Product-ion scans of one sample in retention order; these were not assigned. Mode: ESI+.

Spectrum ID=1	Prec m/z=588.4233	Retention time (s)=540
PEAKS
'558.0168': 100
'586.0544': 96
'215.1440': 44
'117.0895': 39
'228.9104': 27
'186.1226': 25
'518.4194': 22
'302.2115': 21
'517.5598': 21
'245.9425': 20
END

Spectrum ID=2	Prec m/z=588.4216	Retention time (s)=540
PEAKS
'558.0209': 100
'586.0486': 90
'117.0890': 61
'175.1339': 37
'435.1778': 27
'393.9804': 26
'559.0144': 24
'496.0012': 22
'342.2277': 21
'520.0775': 20
END

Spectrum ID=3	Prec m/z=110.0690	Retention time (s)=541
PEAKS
'110.0710': 100
'82.0646': 12
'97.0029': 9
'83.0690': 6
'83.0572': 4
END

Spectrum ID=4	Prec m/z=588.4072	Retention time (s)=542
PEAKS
'586.0510': 100
'558.0135': 51
'267.1764': 25
'212.9145': 21
'186.1280': 19
'475.9843': 16
'393.9656': 16
'166.1337': 14
'559.0309': 14
'117.0919': 13
END

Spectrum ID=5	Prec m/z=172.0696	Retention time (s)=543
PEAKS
'172.0696': 100
'130.0588': 89
'87.9780': 8
'87.0894': 5
END

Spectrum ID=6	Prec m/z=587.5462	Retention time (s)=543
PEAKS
'587.5497': 100
'558.0177': 51
'309.9541': 16
'245.9386': 15
'476.0063': 13
'175.1293': 12
'338.0542': 11
'353.2633': 11
'115.0732': 11
'531.2844': 10
END

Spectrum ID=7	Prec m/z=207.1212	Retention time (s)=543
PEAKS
'207.1225': 100
'165.1145': 95
'148.0858': 33
'166.1008': 24
'124.0858': 18
'165.1402': 13
'150.0718': 10
'117.0596': 8
'83.0592': 8
'125.0752': 8
END

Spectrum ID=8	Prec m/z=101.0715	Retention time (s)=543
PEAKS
'101.0708': 100
'100.0758': 15
'100.8505': 4
END

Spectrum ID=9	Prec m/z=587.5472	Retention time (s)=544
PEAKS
'587.5488': 100
'558.0161': 27
'175.1311': 9
'531.2342': 7
'559.0242': 6
'311.9549': 5
'585.0750': 5
'331.9529': 5
'429.2542': 5
'475.9925': 5
END

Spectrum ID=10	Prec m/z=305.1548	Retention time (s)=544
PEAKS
'305.1561': 100
'303.1348': 14
'194.1270': 6
'203.1005': 4
'264.0912': 4
'262.0550': 3
'123.0794': 3
'109.0553': 3
END

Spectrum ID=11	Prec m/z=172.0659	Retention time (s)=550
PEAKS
'130.0613': 100
'170.0685': 9
'114.0906': 6
'98.0719': 5
END

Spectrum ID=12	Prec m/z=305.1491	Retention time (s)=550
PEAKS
'303.1470': 100
'303.1025': 58
'233.0860': 43
'120.0481': 38
'154.1158': 35
'287.1320': 34
'287.0814': 33
'286.0989': 32
'84.9271': 28
'202.1078': 28
END

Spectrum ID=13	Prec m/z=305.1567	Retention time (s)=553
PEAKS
'305.1567': 100
'303.1360': 6
'210.1730': 6
'211.0790': 5
'191.1776': 5
'262.8294': 5
'175.0377': 4
'184.9619': 4
'205.1145': 4
'213.2424': 4
END

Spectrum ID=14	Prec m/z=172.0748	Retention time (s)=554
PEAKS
'130.0597': 100
'172.0723': 28
'131.0640': 7
'146.0944': 5
'127.0733': 5
'108.0742': 5
'142.9374': 3
END

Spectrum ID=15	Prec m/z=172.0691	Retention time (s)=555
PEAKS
'130.0607': 100
'172.0704': 29
'131.0647': 11
'126.1249': 5
'133.0884': 5
'130.0389': 4
END

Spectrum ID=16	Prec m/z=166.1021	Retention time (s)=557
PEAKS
'124.0864': 100
'84.0422': 12
'125.0887': 6
'83.0596': 5
'125.0688': 5
'148.0880': 4
'149.0756': 4
'123.9485': 2
'126.0634': 2
END

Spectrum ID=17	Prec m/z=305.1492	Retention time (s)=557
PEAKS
'303.1384': 100
'212.2372': 53
'80.9475': 27
'263.1028': 27
'283.2899': 26
'219.1323': 25
'213.2368': 24
'107.0482': 21
'264.8385': 21
'259.1710': 19
END

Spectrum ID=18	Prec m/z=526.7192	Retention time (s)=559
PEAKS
'190.9016': 100
'524.6063': 34
'523.5935': 31
'524.3361': 16
'188.8946': 14
'133.0850': 14
'189.1188': 12
'523.5583': 12
'237.1454': 11
'463.2628': 10
END

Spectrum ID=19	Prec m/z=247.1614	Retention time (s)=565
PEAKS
'124.0866': 100
'148.0853': 13
'206.1378': 9
'166.1120': 7
'189.0762': 5
'165.1113': 5
'125.0875': 4
'187.0840': 4
'163.1156': 4
'149.0176': 4
END

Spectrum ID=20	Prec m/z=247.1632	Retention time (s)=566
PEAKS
'124.0851': 100
'247.1657': 36
'148.0859': 23
'125.0891': 12
'206.1232': 9
'80.9478': 8
'124.0621': 6
'189.1126': 5
'164.1144': 5
'173.0679': 5
END

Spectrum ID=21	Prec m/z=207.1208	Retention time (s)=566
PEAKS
'207.1233': 100
'165.1134': 56
'148.0876': 35
'166.1011': 15
'125.0918': 10
'124.0873': 8
'167.0986': 6
'201.1659': 6
'125.0706': 6
'123.0440': 6
END

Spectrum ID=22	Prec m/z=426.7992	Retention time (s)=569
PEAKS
'90.9767': 100
'371.1423': 84
'240.2381': 62
'337.3067': 62
'199.1277': 60
'168.0422': 58
'176.0897': 58
'177.1268': 49
'226.0991': 49
'323.1665': 44
END

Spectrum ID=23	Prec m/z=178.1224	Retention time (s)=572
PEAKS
'178.1245': 100
'119.0481': 40
'91.0562': 12
'122.0825': 10
'137.0706': 10
'120.0523': 8
'128.0461': 8
'163.0951': 6
'150.0866': 5
END

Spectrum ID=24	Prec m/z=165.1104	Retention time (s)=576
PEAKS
'124.0858': 100
'165.1106': 45
'148.0877': 8
'125.0690': 7
'84.0423': 5
'125.0929': 5
'83.0593': 4
'147.0941': 3
END

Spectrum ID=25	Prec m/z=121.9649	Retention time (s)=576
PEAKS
'122.0702': 100
'121.9641': 76
'122.0951': 49
'122.0236': 16
END

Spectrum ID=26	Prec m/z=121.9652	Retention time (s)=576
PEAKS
'121.9615': 100
'83.0578': 29
'117.8856': 29
'82.0651': 18
END

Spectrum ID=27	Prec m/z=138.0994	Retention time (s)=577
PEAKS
'138.1012': 100
'85.0387': 7
'110.0686': 7
'96.0560': 6
'97.0773': 6
'109.0750': 5
'121.0770': 4
END

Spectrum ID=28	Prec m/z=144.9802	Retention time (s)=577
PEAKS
'121.9656': 100
'144.9832': 22
'104.0455': 21
'131.9601': 12
'85.0399': 9
'122.9541': 3
'123.9654': 3
'103.0514': 3
'133.9568': 3
'129.0175': 2
END

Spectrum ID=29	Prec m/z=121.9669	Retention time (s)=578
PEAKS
'121.9649': 100
'122.0696': 51
'122.0948': 26
'121.0797': 16
'121.0386': 12
END

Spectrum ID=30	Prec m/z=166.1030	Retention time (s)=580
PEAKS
'124.0864': 100
'148.0880': 10
'125.0856': 7
'83.0575': 5
'125.0681': 4
'149.0920': 3
'123.0783': 3
'137.1161': 3
END

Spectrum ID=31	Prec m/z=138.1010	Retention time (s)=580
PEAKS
'138.1023': 100
'80.9493': 8
'110.0694': 5
'96.0481': 5
'121.0420': 4
'122.0972': 4
'97.0714': 4
'79.0187': 4
'96.0856': 3
END

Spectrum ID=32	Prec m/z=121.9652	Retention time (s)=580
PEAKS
'82.0652': 100
'106.0743': 48
'105.0618': 46
'95.0590': 36
'108.0676': 36
END

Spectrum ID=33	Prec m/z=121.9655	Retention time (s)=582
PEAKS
'121.9661': 100
'83.0608': 40
END

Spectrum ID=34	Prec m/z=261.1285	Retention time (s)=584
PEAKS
'261.1291': 100
'90.9753': 17
'189.0917': 6
'158.9658': 5
'126.0336': 4
'209.0039': 4
'172.0911': 4
'246.9068': 4
'174.0621': 4
'131.0735': 3
END

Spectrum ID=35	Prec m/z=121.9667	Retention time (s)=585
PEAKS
'121.9656': 100
'95.0592': 13
'82.0641': 12
END

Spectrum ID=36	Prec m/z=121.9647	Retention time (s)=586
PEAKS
'121.9646': 100
'105.0667': 8
'95.0589': 7
END

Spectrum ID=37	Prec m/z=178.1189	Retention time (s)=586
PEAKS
'119.0485': 100
'162.0859': 10
'98.0585': 10
'139.0689': 9
'163.0841': 8
'161.1080': 7
END

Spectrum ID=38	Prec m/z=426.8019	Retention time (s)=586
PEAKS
'90.9744': 100
'258.8878': 32
'359.0027': 20
'385.1959': 18
'226.2207': 18
'358.9581': 18
'222.9769': 17
'371.1303': 17
'161.1291': 16
'248.0112': 16
END

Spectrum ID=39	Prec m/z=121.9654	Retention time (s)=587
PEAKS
'121.9652': 100
'94.0630': 7
'107.0584': 7
END

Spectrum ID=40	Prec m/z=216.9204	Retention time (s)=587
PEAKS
'80.9518': 100
'176.1178': 79
'215.0983': 47
'200.1223': 45
'137.0922': 41
'177.1069': 33
'90.9746': 31
'201.1138': 29
END

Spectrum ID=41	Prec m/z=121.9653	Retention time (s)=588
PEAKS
'121.9642': 100
'95.0607': 10
'106.0665': 6
'98.9476': 5
END

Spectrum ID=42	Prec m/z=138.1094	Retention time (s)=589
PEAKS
'97.0768': 100
'120.0795': 95
'99.0913': 53
'122.0743': 45
END

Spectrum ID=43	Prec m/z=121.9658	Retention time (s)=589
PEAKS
'121.9635': 100
'96.0671': 9
'103.9583': 6
END

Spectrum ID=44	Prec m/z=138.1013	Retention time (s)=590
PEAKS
'138.1033': 100
'120.0486': 6
'83.0580': 6
'121.0718': 6
'97.0752': 4
'111.0892': 4
'122.0445': 4
'110.0693': 3
'113.0664': 3
END

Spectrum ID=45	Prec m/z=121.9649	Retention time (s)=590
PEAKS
'121.9652': 100
'122.0956': 20
END

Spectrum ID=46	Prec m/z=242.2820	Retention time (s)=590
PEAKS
'242.2832': 100
'85.1041': 10
'214.1231': 4
'105.0029': 3
'199.2240': 3
'107.9649': 2
'202.1051': 2
'225.1040': 2
END

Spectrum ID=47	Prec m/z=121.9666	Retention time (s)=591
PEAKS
'121.9650': 100
'83.0615': 10
END

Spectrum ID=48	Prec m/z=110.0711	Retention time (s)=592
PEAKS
'110.0712': 100
'94.0692': 4
END

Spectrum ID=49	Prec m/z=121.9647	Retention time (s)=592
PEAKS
'121.9645': 100
'80.0482': 8
END

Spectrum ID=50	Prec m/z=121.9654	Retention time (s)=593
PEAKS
'121.9646': 100
'82.0647': 10
'107.0560': 6
END

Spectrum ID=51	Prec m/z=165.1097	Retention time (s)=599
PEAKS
'124.0864': 100
'165.1119': 85
'125.0759': 8
'148.0889': 8
'83.0592': 7
'84.0440': 4
'147.0956': 4
'84.8984': 3
'120.0779': 3
'150.0887': 3
END

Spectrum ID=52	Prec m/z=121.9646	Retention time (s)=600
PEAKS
'121.9649': 100
'94.0672': 6
END

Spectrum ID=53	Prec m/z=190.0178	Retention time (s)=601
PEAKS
'104.0083': 100
'87.9760': 27
'122.0160': 17
'104.0422': 12
'147.0205': 12
'130.0231': 12
'147.0473': 11
'150.1072': 11
'83.0606': 9
'105.0032': 9
END

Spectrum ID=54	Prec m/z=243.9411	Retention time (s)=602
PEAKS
'242.2817': 100
'242.1348': 9
'227.1382': 7
'215.1103': 6
'124.0804': 5
'187.1050': 5
'148.0858': 5
'226.1202': 5
'201.0785': 5
'175.9482': 5
END

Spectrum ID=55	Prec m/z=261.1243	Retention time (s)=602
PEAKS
'126.0253': 100
'161.0973': 63
'90.9768': 53
'131.0868': 51
'220.0977': 51
'202.0808': 34
'219.0724': 32
'189.0928': 31
END

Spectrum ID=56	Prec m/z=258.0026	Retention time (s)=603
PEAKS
'90.9756': 100
'190.9062': 14
'214.2476': 9
'136.1105': 8
'147.0767': 8
'184.0484': 7
'104.0085': 7
'176.0815': 7
'216.0692': 7
'218.1437': 7
END

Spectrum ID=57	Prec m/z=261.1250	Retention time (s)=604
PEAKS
'126.0271': 100
'164.1018': 54
'219.1257': 54
'202.1328': 41
'125.0344': 39
'148.0163': 39
'215.9992': 37
'104.0085': 35
'173.1397': 31
'87.9764': 30
END

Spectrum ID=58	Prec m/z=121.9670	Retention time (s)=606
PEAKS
'121.9641': 100
'82.0661': 5
'80.0495': 4
END

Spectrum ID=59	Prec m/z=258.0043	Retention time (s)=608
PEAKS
'90.9761': 100
'87.9741': 21
'190.0173': 17
'120.9863': 14
'191.0150': 11
'147.0150': 8
'190.9638': 8
'104.0058': 8
'189.0486': 8
'190.9012': 7
END

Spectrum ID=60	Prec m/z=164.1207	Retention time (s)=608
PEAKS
'124.0872': 100
'164.1172': 44
'90.9757': 42
'162.0621': 18
'149.0858': 17
'123.0861': 16
'149.0446': 15
'125.0702': 11
'148.0838': 11
'141.0831': 11
END

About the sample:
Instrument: maXis
Study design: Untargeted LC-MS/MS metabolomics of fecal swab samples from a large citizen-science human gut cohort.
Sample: run type: blank
Data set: AmericanGut3K dataset
Keywords: Fecal
